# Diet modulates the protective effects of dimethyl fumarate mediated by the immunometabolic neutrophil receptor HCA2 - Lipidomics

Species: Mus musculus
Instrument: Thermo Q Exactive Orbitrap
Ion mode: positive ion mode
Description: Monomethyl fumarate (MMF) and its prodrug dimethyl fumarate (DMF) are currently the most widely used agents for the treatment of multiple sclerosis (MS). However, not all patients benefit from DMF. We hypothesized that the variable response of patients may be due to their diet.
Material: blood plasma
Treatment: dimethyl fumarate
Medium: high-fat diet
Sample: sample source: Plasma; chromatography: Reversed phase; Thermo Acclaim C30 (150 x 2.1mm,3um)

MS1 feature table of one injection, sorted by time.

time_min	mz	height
22.78	649.653	2.1e6
22.78	1097.027	2.2e5
22.78	905.897	1.6e5
22.81	927.877	1.5e6
22.81	922.923	1.5e6
22.81	677.682	3.8e5
22.81	1071.012	1.7e5
22.84	1123.044	1.9e5
22.89	992.964	2.7e5
22.91	962.954	2.8e5
22.91	967.909	2.0e5
22.94	1399.322	4.0e5
22.96	936.939	2.0e5
22.96	941.893	1.9e5
22.96	877.731	1.8e5
22.96	903.747	1.7e5
22.96	663.670	1.6e5
22.99	1002.986	3.1e5
23.01	1007.940	2.0e5
23.08	976.970	7.2e5
23.08	981.925	6.1e5
23.11	1125.059	2.3e5
23.11	1099.043	1.6e5
23.13	955.907	4.8e5
23.13	950.954	4.5e5
23.13	677.685	4.4e5
23.19	1020.995	3.7e5
23.41	1005.000	1.8e5
24.63	1549.421	1.6e5
24.87	1433.358	1.6e5
25.28	1527.436	1.8e5
25.36	1506.373	2.2e5
25.38	1501.419	4.2e5
25.79	369.351	1.7e6
25.79	690.619	1.5e6
25.79	874.786	9.0e5
25.79	872.771	6.4e5
25.79	898.787	6.3e5
25.79	900.803	6.0e5
25.79	876.801	4.9e5
25.79	666.619	3.2e5
25.79	879.742	3.2e5
25.79	896.769	3.2e5
25.79	922.789	2.6e5
25.79	877.727	2.4e5
25.79	786.602	2.3e5
25.79	903.743	2.2e5
25.79	905.758	2.2e5
25.79	714.619	2.1e5
25.79	946.783	1.9e5
25.79	829.798	1.9e5
25.79	920.772	1.8e5
25.79	848.771	1.7e5
25.79	901.729	1.5e5
25.91	1529.452	2.7e5
25.95	1569.483	2.4e5
26.99	695.575	7.2e5
26.99	874.787	2.9e5
26.99	900.803	2.9e5
26.99	671.575	2.8e5
26.99	898.789	2.6e5
26.99	872.772	2.2e5
27.25	671.575	2.5e5
27.40	666.619	1.6e5
27.97	369.351	2.1e6
27.97	690.618	1.3e6
27.97	695.574	1.0e6
27.97	666.618	7.2e5
27.97	671.573	5.6e5
27.97	874.786	4.5e5
27.97	900.801	3.7e5
27.97	898.787	3.3e5
27.97	872.770	3.2e5
27.97	876.799	2.8e5
27.97	879.741	1.7e5
28.11	369.351	2.2e6
28.11	690.618	1.4e6
28.11	666.618	6.8e5
28.11	695.574	5.8e5
28.11	874.785	4.8e5
28.11	902.817	4.2e5
28.11	900.802	4.0e5
28.11	898.787	3.3e5
28.11	872.770	3.3e5
28.11	876.800	2.6e5
28.11	671.574	2.6e5
28.11	926.819	1.7e5
29.29	369.351	6.8e5
29.29	690.619	4.8e5
29.29	695.574	4.4e5
29.29	874.787	2.4e5
29.29	666.619	1.9e5
29.29	900.804	1.7e5
29.29	671.574	1.6e5
29.29	898.789	1.6e5
29.65	695.575	3.4e5
30.82	369.351	6.8e5
30.82	690.619	4.5e5
30.82	695.574	4.4e5
30.82	874.786	2.3e5
30.82	900.802	2.1e5
30.82	671.574	2.0e5
30.82	898.788	1.8e5
30.82	872.771	1.8e5
30.82	758.570	1.6e5
32.51	369.351	1.2e6
32.51	690.618	6.1e5
32.51	874.785	6.0e5
32.51	900.801	5.3e5
32.51	898.786	4.9e5
32.51	872.769	3.9e5
32.51	695.573	3.8e5
32.51	902.816	3.5e5
32.51	876.799	3.4e5
32.51	671.573	1.9e5
32.51	879.740	1.8e5
33.15	695.574	3.7e5
35.20	695.573	3.2e5
35.20	874.784	2.2e5
35.20	509.920	2.1e5
35.20	900.801	1.7e5
35.34	369.350	2.0e6
35.34	874.784	1.1e6
35.34	900.800	9.6e5
35.34	690.617	8.9e5
35.34	898.785	7.8e5
35.34	695.573	6.9e5
35.34	902.815	6.9e5
35.34	872.769	6.7e5
35.34	876.798	6.3e5
35.34	905.755	2.9e5
35.34	926.817	2.8e5
35.34	758.568	2.8e5
35.34	786.600	2.6e5
35.34	848.768	2.4e5
35.34	495.904	2.4e5
35.34	549.543	2.2e5
35.34	782.568	1.8e5
35.34	881.755	1.7e5
35.43	593.530	1.6e5
35.85	520.527	2.7e5
35.89	608.616	2.9e5
36.25	548.558	1.5e5
36.38	464.465	5.8e5
36.38	552.553	5.4e5
36.38	524.522	4.5e5
36.38	580.585	3.8e5
36.38	664.679	1.8e5
36.41	492.496	5.1e5
36.54	493.499	2.0e5
36.63	636.647	2.4e5
36.69	510.506	1.8e5
36.73	988.827	9.2e5
36.73	852.852	9.1e5
36.73	920.839	9.1e5
36.73	566.887	9.0e5
36.73	702.862	8.6e5
36.73	634.874	8.6e5
36.73	716.877	8.3e5
36.73	648.890	7.9e5
36.73	906.824	7.7e5
36.73	784.865	7.5e5
36.73	256.299	7.5e5
36.73	580.903	7.2e5
36.73	1056.815	7.1e5
36.73	430.912	7.1e5
36.73	838.836	6.9e5
36.73	770.849	6.8e5
36.73	974.811	6.7e5
36.73	444.928	6.5e5
36.73	498.900	6.5e5
36.73	1124.802	6.4e5
36.73	512.916	5.8e5
36.73	1042.798	5.4e5
36.73	1192.789	4.8e5
36.73	866.868	4.4e5
36.73	934.856	4.4e5
36.73	1070.831	4.2e5
36.73	1110.786	4.2e5
36.73	1002.843	4.1e5
36.73	1260.777	3.8e5
36.73	1178.774	3.0e5
36.73	1206.807	2.9e5
36.73	730.894	2.9e5
36.73	1138.818	2.9e5
36.73	594.918	2.9e5
36.73	798.880	2.8e5
36.73	1328.764	2.8e5
36.73	662.906	2.7e5
36.73	947.826	2.3e5
36.73	1274.795	2.3e5
36.73	954.833	2.3e5
36.73	458.944	2.3e5
36.73	1396.753	2.3e5
36.73	1022.820	2.2e5
36.73	1246.761	2.2e5
36.73	1342.782	1.9e5
36.73	526.931	1.8e5
36.73	913.832	1.7e5
36.73	845.844	1.7e5
36.73	1464.741	1.7e5
36.73	886.846	1.7e5
36.73	818.858	1.5e5
36.73	1410.768	1.5e5
36.78	331.045	2.8e5
36.82	411.094	1.9e5
37.51	522.844	2.1e5
37.51	508.828	1.9e5
